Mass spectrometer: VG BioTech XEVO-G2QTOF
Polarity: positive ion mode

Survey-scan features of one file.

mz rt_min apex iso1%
231.172 0.92 1.3e3 -
490.179 0.92 1.3e3 -
157.052 0.92 1.0e3 -
203.050 0.92 9.1e2 -
105.055 0.92 6.8e2 -
120.067 0.92 5.7e2 -
98.984 0.93 1.1e3 -
261.038 0.93 1.6e3 -
117.054 0.93 1.4e3 -
203.047 0.93 1.1e3 -
279.048 0.93 9.0e2 -
285.113 0.93 5.7e2 -
217.082 0.93 1.2e3 -
84.047 0.93 8.5e2 -
285.122 0.93 6.5e2 -
354.092 0.93 5.5e2 -
153.075 0.93 1.5e3 -
384.083 0.93 5.8e2 -
157.013 0.93 5.6e2 -
129.054 0.93 1.3e3 -
337.086 0.93 1.3e3 -
111.044 0.93 9.4e2 -
123.066 0.93 6.5e2 -
326.112 0.93 5.8e2 -
95.049 0.93 5.6e2 -
97.028 0.94 1.6e3 -
115.038 0.94 1.1e3 -
186.077 0.94 8.7e2 -
204.086 0.94 1.7e3 -
109.028 0.94 1.0e3 -
157.049 0.94 9.5e2 -
287.078 0.94 7.1e2 -
398.170 0.94 5.6e2 -
163.062 0.94 1.1e3 -
139.039 0.94 1.1e3 -
69.033 0.94 1.0e3 -
147.065 0.94 8.3e2 -
87.044 0.94 5.8e2 -
143.033 0.94 5.5e2 -
194.139 0.94 1.5e3 -
